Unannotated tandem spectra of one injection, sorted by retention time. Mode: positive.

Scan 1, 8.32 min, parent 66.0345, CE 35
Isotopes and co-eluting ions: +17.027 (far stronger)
mz,intensity
66.0346,100
57.2684,3
51.8858,3
50.4936,3
55.6575,3

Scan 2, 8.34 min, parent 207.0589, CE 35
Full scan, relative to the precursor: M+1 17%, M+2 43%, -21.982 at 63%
mz,intensity
184.0431,100
198.9710,31
143.0302,28
121.9730,13
100.0247,13
166.0326,12
207.0595,9
52.0511,9
102.8723,8
78.9650,7

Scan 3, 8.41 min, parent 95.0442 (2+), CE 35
mz,intensity
72.0286,100
71.5299,36
81.0338,27
83.5365,22
83.0380,15
67.0549,10
113.0348,8
68.0501,8
72.5301,8
54.0346,7
53.9982,6
80.5354,6
71.0297,6
63.0233,5

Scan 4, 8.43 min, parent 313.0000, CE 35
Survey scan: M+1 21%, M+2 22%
mz,intensity
91.0548,100
193.1340,61
149.0237,34
219.1514,32
219.1391,24
221.1286,22
243.1492,21
239.1398,21
295.1658,20
176.0257,18
265.1230,17
176.1064,16
126.8578,16
116.8761,15

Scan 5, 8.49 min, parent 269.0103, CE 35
mz,intensity
176.0256,100
137.0456,99
128.9537,97
158.0150,52
144.9271,47
199.0419,46
134.9985,39
181.0303,38
219.9579,36
238.2131,33
223.0519,31
117.0327,27
86.0286,26
94.9141,26

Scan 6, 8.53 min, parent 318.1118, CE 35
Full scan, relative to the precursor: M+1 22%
mz,intensity
313.1066,100
290.0904,74
295.0958,69
248.0437,52
254.0331,31
270.0644,22
272.0435,20
288.0745,18
230.0332,17
272.0801,16
318.1127,15
294.9248,14
219.0171,12
268.0490,9

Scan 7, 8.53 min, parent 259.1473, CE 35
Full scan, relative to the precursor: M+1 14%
mz,intensity
212.9761,100
235.9920,82
215.2617,53
217.1585,21
215.2744,14
231.1741,11
189.1637,8
203.8609,7
91.1188,7
199.1476,7
55.9962,7
194.9668,7
189.9129,7
192.2456,6

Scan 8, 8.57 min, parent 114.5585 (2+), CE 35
mz,intensity
72.0815,100
79.0548,13
98.0968,13
69.0706,12
86.0605,11
70.0657,11
96.0812,11
55.0550,11
68.0501,8
85.0765,7
58.0658,6
70.8701,5
59.0611,5
223.1936,5

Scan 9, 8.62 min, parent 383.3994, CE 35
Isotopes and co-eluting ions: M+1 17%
mz,intensity
193.1330,100
313.1748,40
353.9583,24
202.9573,24
222.8220,22
254.9321,22
313.0435,21
127.9795,19
88.9584,19

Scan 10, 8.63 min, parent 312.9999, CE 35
mz,intensity
91.0548,100
193.1336,53
158.0150,31
149.0236,26
176.0252,20
128.9535,18
295.1642,17
271.0453,15
239.1374,15
153.0089,15
243.1485,15
125.9502,14
286.9248,13
247.8145,12

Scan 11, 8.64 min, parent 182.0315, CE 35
mz,intensity
154.0101,100
135.9998,73
177.0262,49
135.9918,37
159.0155,32
153.0094,21
134.9991,19
117.9814,18
99.9709,12
117.9904,7
176.0256,6
139.1228,6
56.9655,6
154.0725,6

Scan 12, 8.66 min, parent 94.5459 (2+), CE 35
mz,intensity
71.0298,100
71.5300,28
82.5377,27
80.0350,26
72.0286,20
81.0338,7
83.0380,6
83.5365,5
91.5429,5
80.5350,5

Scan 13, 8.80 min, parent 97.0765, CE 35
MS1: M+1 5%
mz,intensity
97.0765,100
56.0503,4
56.9656,3
70.0658,1

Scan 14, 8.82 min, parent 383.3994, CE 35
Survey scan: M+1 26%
mz,intensity
193.1336,100
313.1734,42
74.8728,34
126.9649,33
195.9084,33

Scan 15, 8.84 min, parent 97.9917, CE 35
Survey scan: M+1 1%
mz,intensity
56.9656,100

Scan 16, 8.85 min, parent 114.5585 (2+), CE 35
mz,intensity
72.0815,100
70.0658,15
79.0548,13
96.0812,13
55.0550,12
98.0969,11
69.0705,11
58.0659,7
86.0607,6
71.0860,6
66.3803,6
85.0764,6
216.0758,5
97.0652,5

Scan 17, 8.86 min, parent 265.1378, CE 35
mz,intensity
127.0728,100
139.0728,83
178.0389,4

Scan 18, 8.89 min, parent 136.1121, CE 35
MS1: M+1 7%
mz,intensity
136.1121,100
121.0887,2

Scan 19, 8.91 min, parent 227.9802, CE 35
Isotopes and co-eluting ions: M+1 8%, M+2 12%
mz,intensity
181.9483,100
163.9378,33
204.9644,29
186.9538,12
104.9011,12
141.0005,10
170.0270,7
95.0860,6
141.0482,6
227.9803,5
175.1482,5

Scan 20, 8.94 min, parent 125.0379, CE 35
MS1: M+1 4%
mz,intensity
102.0223,100
120.0327,78
100.0248,15
120.0144,14
118.0352,12
125.0381,10
84.0120,7

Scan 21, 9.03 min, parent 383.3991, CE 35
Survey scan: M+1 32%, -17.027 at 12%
mz,intensity
193.1338,100
68.8953,32
78.0285,31
79.0584,29
172.9353,28
195.9845,27
87.0870,25

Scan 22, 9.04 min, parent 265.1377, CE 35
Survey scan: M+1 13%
mz,intensity
127.0728,100
139.0727,79
178.0390,6
162.9955,5
200.8801,5
241.9878,5
54.9936,4
256.2199,4
211.8046,4
190.8172,4
56.9090,4

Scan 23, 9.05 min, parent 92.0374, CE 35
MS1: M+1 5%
mz,intensity
52.0190,100
65.0267,14
92.0374,11
74.0605,7

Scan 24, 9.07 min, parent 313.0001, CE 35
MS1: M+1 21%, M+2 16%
mz,intensity
91.0547,100
193.1335,48
149.0235,36
126.8954,27
56.0503,17
176.0250,14
271.0956,14
148.1119,14
301.9964,13
110.0961,13
221.1279,13
238.7939,13
280.1278,12
53.0408,12

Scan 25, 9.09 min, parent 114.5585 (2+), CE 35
mz,intensity
72.0815,100
69.0706,21
96.0812,14
221.0665,13
79.0549,13
86.0606,12
70.0658,9
58.0659,9
98.0967,8
71.0691,7
55.0549,6
85.0765,6
97.0845,6
169.5621,5

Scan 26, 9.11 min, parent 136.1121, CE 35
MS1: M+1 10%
mz,intensity
136.1122,100
121.0888,2

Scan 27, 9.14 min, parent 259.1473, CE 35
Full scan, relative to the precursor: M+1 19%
mz,intensity
230.9022,100
212.8922,94
215.9563,65
215.9700,52
212.9762,45
235.9084,35
235.9916,35
217.1586,34
231.1740,31
236.0173,30
213.0005,28
194.8815,28
203.7908,20
175.1118,19

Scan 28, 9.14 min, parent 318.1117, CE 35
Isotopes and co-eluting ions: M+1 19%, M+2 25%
mz,intensity
313.1067,100
290.0904,92
295.0959,76
248.0438,45
254.0331,28
318.1122,27
230.0331,17
272.0439,16
272.0801,14
288.0754,13
219.0176,11
270.0638,10
294.8624,9
268.0485,9

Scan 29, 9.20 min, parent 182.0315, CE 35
mz,intensity
154.0102,100
136.0001,91
177.0263,60
135.9920,58
159.0161,30
117.9815,28
153.0096,24
99.9712,23
134.9989,16
159.0079,13
139.1233,11
56.9656,11
176.0255,7
117.9908,7

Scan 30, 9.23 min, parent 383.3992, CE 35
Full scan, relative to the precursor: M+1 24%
mz,intensity
220.8359,100
193.1335,74
365.2066,41
187.8714,37
104.9624,32
80.0503,31
319.0061,31
61.9648,29
107.9067,29

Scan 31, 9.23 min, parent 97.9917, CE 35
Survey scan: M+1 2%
mz,intensity
56.9656,100

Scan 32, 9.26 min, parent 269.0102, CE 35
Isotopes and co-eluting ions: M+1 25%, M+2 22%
mz,intensity
176.0258,100
153.0096,93
226.8179,77
108.0258,72
250.8860,64
69.8975,64
107.9241,56
109.0195,56
151.1425,56

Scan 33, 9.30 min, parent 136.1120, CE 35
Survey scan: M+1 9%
mz,intensity
136.1121,100
121.0888,2

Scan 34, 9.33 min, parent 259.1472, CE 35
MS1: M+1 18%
mz,intensity
212.8917,100
230.9026,93
212.9762,46
235.9922,43
114.0915,28
219.1514,25
235.9774,25
253.9187,23
199.1480,21
253.9877,21
219.1390,20
217.1585,19
213.0001,19
194.8820,15

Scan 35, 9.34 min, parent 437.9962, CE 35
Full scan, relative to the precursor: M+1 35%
mz,intensity
218.9563,100
429.4650,30
353.7166,29
176.8532,29
62.0820,23
50.0534,21

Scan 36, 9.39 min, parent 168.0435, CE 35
mz,intensity
145.0277,100
102.0223,78
120.0327,66
163.0382,36
122.0119,29
163.0200,22
140.0223,20
145.0096,18
168.0435,18
58.0659,13
140.0044,8
123.0113,8
125.0379,8
121.9937,7

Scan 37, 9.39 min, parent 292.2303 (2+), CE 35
mz,intensity
114.0916,100
453.3442,28
292.2291,21
216.2044,20
322.2495,12
209.1650,10
227.1754,7
340.2596,6
96.0813,5
72.4374,5
228.1597,5
113.1074,4

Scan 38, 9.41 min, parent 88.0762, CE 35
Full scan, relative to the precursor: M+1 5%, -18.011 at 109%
mz,intensity
88.0762,100
70.0658,77
58.0658,6
71.0498,5

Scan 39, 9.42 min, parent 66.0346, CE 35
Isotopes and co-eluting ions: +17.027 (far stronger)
mz,intensity
66.0345,100
50.1732,3
51.5402,3
59.1821,3
63.6029,3
50.1240,3
53.1622,2

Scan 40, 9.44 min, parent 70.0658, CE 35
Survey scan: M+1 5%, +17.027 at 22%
mz,intensity
70.0658,100
68.0502,1

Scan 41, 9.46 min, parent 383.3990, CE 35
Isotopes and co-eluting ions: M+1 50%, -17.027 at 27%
mz,intensity
193.1332,100
313.1754,50
321.0722,42
100.1238,41
105.8571,40
79.0647,36
85.9738,33

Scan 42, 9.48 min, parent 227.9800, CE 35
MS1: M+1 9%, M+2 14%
mz,intensity
181.9483,100
163.9378,36
204.9643,29
104.9011,14
186.9538,12
141.0005,12
170.0270,7
95.0859,7
227.9800,6
175.1483,5
109.1014,5

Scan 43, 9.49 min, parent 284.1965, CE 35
mz,intensity
152.0567,100
215.0725,40
237.9408,24
239.1388,17
214.9249,16
196.9145,11
219.9309,8
126.8954,5
101.0925,5
237.9077,5
165.8726,4
59.9036,4
117.0031,4
193.1331,4

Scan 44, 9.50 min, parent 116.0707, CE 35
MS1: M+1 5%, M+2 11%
mz,intensity
70.0658,100
116.0709,35

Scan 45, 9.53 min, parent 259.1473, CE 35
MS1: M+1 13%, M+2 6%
mz,intensity
253.9871,100
235.9765,84
70.0658,68
230.9021,50
212.8919,42
212.9761,32
235.9921,30
217.1587,29
212.9525,24
236.0170,22
194.9905,20
213.0007,18
219.9451,16
254.0279,15

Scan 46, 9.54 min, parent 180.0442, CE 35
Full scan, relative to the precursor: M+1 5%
mz,intensity
136.0009,100
117.9907,52
154.0102,27
159.0166,27
135.9923,14
177.0263,14
141.0064,12
117.9815,7
153.0094,6
58.9541,6
99.9709,5
134.9993,4

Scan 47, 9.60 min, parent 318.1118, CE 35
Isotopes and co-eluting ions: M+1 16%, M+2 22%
mz,intensity
313.1064,100
290.0902,72
295.0954,66
248.0437,34
318.1117,24
254.0333,21
270.0640,15
288.0750,15
272.0800,15
219.0173,13
230.0327,12
272.0434,11
268.0481,6
201.0064,6

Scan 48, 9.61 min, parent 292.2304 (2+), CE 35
mz,intensity
114.0916,100
292.2302,22
216.1893,19
453.3450,18
209.1650,10
96.0813,7
322.2497,7
340.2598,6
228.1598,6
216.2020,6
69.5345,5
301.9775,5
566.0813,4
72.5243,4

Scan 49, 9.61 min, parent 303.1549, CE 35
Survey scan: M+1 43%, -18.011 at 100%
mz,intensity
303.1548,100
256.9025,97
279.9188,41
274.9127,25
186.1002,18
257.9041,16
244.1418,11
279.8859,10
280.9209,8
297.9309,6
199.1080,6
234.8899,5
288.1307,5
75.9922,4

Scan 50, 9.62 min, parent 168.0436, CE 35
mz,intensity
145.0277,100
102.0223,77
120.0327,66
163.0383,36
122.0119,26
168.0436,17
140.0224,16
143.0485,12
163.0200,12
125.0379,8
140.0040,6
84.0121,5

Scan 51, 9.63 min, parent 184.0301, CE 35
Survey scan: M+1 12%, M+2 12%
mz,intensity
137.9983,100
119.9879,50
161.0143,24
143.0037,12
60.9513,5
101.9774,4

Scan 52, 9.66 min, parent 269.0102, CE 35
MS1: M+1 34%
mz,intensity
158.0148,100
176.0254,93
216.2109,77
196.2490,77
182.0801,62
79.0205,60
107.8520,57

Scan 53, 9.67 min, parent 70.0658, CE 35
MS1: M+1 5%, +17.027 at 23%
mz,intensity
70.0658,100
68.0502,1

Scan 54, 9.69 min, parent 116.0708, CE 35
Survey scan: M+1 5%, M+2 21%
mz,intensity
70.0658,100
116.0708,32

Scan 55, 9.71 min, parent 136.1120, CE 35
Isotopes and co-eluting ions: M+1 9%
mz,intensity
136.1121,100
121.0888,2

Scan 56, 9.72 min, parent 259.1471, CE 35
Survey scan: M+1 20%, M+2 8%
mz,intensity
212.9522,100
235.9769,68
253.9879,54
70.0659,48
217.1589,42
236.0176,38
194.9908,24
231.1750,23
213.0009,20
179.9906,19
230.9633,19
254.0273,18
174.9853,17
79.0213,17

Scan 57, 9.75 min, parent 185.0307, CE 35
mz,intensity
179.9504,100
138.9985,48
137.9982,36
120.9883,35
102.9032,34
161.9399,28
119.9879,23
162.0150,14
161.0144,9
143.0035,7
144.0045,7
118.0521,6
156.0922,5
167.1194,4

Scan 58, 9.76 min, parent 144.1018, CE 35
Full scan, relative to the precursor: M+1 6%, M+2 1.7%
mz,intensity
144.1019,100
58.0659,2

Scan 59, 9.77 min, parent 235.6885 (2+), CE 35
mz,intensity
114.0916,100
322.2484,17
340.2595,15
209.1649,13
227.1749,11
96.0812,10
207.6368,4

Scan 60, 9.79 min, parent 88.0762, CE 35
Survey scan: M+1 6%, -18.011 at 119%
mz,intensity
88.0762,100
70.0658,97
71.0498,5

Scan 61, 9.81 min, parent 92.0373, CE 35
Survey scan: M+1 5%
mz,intensity
52.0190,100
65.0268,15
92.0374,14
81.0499,7
79.9210,7
68.8927,7

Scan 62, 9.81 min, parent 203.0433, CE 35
mz,intensity
180.0274,100
120.8786,98
198.0381,61
161.0962,42
174.9703,27
197.9267,25
203.0430,21
144.0652,19
197.9863,16
60.0816,11
179.9759,10
179.9909,10
100.0762,9
99.9237,8

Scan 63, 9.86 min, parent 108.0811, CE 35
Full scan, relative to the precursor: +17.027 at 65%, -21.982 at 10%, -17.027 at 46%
mz,intensity
108.0812,100
68.8811,1
68.9876,1

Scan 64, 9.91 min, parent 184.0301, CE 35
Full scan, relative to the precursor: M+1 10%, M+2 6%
mz,intensity
137.9983,100
119.9879,50
161.0143,22
143.0038,13
60.9513,5
184.0302,4

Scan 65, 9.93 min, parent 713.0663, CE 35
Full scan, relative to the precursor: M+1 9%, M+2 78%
mz,intensity
179.0405,100
177.0435,97
285.0466,93
338.0501,84
340.0471,71
88.0642,56
287.0439,50
283.0498,36
181.0376,24
336.0531,22
71.0377,21
90.0612,18
342.0444,13
73.0348,8

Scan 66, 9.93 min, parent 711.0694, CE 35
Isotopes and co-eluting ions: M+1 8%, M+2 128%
mz,intensity
177.0435,100
338.0501,87
285.0466,79
179.0405,63
88.0641,55
283.0496,53
336.0529,52
340.0471,35
287.0435,19
71.0378,18
218.9236,12
90.0610,9
105.0904,5
230.0471,5

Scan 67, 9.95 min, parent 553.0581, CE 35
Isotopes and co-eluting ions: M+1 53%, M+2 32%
mz,intensity
426.7304,100
313.2362,89
102.0830,88
73.0488,85

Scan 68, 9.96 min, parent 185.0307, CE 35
mz,intensity
138.9988,100
137.9982,73
120.9882,65
179.9505,41
119.9880,30
162.0153,27
161.9400,15
144.0046,15
61.9520,13
143.0038,13
102.9032,12
161.0144,10
63.9626,7
81.0218,7

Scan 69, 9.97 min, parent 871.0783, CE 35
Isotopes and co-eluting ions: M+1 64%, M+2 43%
mz,intensity
285.0466,100
847.6852,96
723.1424,95
849.6631,89
807.7633,85
116.9893,83
177.0437,79
110.8859,75
280.8542,75
203.1178,72

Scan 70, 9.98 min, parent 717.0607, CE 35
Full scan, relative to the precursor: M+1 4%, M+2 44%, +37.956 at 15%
mz,intensity
179.0405,100
340.0472,78
287.0438,74
342.0445,62
181.0374,49
285.0463,48
88.0641,39
289.0409,37
177.0435,36
90.0612,29
338.0501,24
71.0377,19
344.0411,17
73.0348,7

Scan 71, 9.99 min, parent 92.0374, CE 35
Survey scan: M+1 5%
mz,intensity
52.0190,100
65.0269,18
92.0372,15
72.9575,8
86.9049,8

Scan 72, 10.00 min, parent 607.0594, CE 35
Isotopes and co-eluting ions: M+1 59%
mz,intensity
213.9186,100
179.0405,52
88.0641,31
285.0471,30
213.9059,28
177.0433,24
340.0468,24
287.0441,21
338.0497,18
336.0532,14
71.0376,12
567.3793,11
379.9284,10
181.0377,10

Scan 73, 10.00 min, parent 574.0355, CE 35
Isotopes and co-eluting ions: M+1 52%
mz,intensity
366.8181,100
253.3148,98
69.9695,93
249.0778,92
61.9504,90
395.1001,90
567.3370,89
226.8454,89
134.1459,85
396.0987,84
381.7532,84
109.9013,79
53.0089,72

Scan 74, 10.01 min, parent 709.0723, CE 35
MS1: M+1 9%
mz,intensity
177.0435,100
283.0496,78
336.0530,73
338.0497,58
88.0641,46
285.0468,45
179.0406,30
71.0377,18
219.2052,7
219.2181,5
105.0906,5

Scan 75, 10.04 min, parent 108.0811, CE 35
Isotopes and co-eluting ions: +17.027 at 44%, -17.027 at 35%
mz,intensity
108.0811,100
67.0549,2
59.0078,1

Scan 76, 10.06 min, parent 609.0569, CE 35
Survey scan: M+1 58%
mz,intensity
179.0406,100
218.8395,85
340.0464,82
88.0641,80
287.0436,69
181.0379,65
342.0449,63
218.8525,54
177.0436,51
338.0496,46
90.0611,41
71.0377,37
289.0403,37
301.9894,34

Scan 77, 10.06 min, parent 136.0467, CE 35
mz,intensity
74.0324,100
73.0291,96
63.0270,77
64.0304,50
64.0264,18

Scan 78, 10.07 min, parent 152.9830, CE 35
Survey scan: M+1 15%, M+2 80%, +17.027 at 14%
mz,intensity
130.0172,100
60.0771,96
59.0691,74
58.0658,65
122.1480,62
81.9101,61
61.9711,52

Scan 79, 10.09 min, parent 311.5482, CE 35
mz,intensity
299.8021,100
64.9164,94
194.1197,86
301.9913,86
89.0481,85
53.9921,80
127.8250,76

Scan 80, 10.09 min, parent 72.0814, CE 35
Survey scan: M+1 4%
mz,intensity
72.0814,100
55.0550,15
57.0581,6
53.0393,1

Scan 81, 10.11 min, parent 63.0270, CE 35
mz,intensity
63.0270,100
61.0114,29
59.9672,2

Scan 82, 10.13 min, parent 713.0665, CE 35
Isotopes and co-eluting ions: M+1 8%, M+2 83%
mz,intensity
179.0406,100
285.0467,94
338.0499,92
177.0434,91
340.0472,79
287.0439,56
88.0642,47
283.0497,37
336.0526,33
181.0374,21
301.9787,17
71.0378,15
90.0611,14
342.0439,12

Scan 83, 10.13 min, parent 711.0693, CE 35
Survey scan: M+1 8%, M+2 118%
mz,intensity
177.0435,100
338.0500,78
285.0468,65
179.0405,59
283.0498,57
88.0642,43
336.0532,41
340.0473,24
287.0436,20
71.0377,16
90.0611,12
230.0469,8
391.0531,6
181.0376,5

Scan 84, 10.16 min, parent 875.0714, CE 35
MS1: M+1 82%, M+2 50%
mz,intensity
213.8112,100
301.9870,69
213.8243,65
340.0473,36
179.0407,29
338.0501,23
446.0535,20
392.0515,18
177.0434,16
554.0582,16
553.0574,15
287.0448,15
336.0519,15
285.0468,15

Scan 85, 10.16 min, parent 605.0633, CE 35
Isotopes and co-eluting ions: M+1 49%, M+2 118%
mz,intensity
285.0467,100
177.0434,99
338.0507,75
179.0407,74
88.0640,45
219.2175,42
340.0466,41
336.0526,31
283.0493,31
301.9850,23
565.9552,15
90.0612,14
219.2280,12
265.1885,12

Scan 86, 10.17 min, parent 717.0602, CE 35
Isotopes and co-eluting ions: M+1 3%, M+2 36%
mz,intensity
179.0406,100
287.0437,81
340.0473,75
342.0443,59
181.0377,58
285.0468,50
88.0642,41
177.0436,39
289.0410,36
338.0500,31
90.0612,23
344.0417,16
71.0377,16
73.0348,12

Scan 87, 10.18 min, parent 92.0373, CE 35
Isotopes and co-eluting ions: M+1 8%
mz,intensity
52.0190,100
65.0267,17
92.0374,9
64.0670,9
56.0362,7

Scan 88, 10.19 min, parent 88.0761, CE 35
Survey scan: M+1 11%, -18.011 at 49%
mz,intensity
88.0762,100
70.0658,96
71.0691,5
71.0498,5

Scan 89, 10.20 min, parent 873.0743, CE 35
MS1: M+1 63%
mz,intensity
285.0465,100
338.0497,94
177.0435,84
392.0505,68
340.0459,59
336.0523,55
393.0495,53
179.0404,50
391.0521,47
552.0612,40
446.0528,39
283.0497,34
287.0428,32
74.9827,31

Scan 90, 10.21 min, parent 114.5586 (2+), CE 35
mz,intensity
72.0815,100
98.0969,22
96.0812,17
85.0766,16
79.0549,16
69.0706,14
70.0658,12
55.0550,9
97.0845,8
123.6972,8
222.4328,7
60.4335,6
143.1030,6
141.8209,6

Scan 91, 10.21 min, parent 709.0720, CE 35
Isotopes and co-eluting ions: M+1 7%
mz,intensity
177.0435,100
283.0497,71
336.0529,67
338.0501,61
285.0468,48
88.0641,40
179.0404,30
71.0377,15
230.0472,8
124.0406,4

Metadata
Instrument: Q Exactive
Study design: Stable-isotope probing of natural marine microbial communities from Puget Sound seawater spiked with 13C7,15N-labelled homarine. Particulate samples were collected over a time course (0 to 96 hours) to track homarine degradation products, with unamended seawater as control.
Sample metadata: time: 0 hours; material: marine particulate matter on filter; latitude and longitude as deposited: 48.15 N, 123.01 W; treatment: 13C7,15N-labelled homarine; method: HILIC positive mode DDA; setting: Puget Sound seawater, 8 m depth, summer; dose: 90 nM
Dataset: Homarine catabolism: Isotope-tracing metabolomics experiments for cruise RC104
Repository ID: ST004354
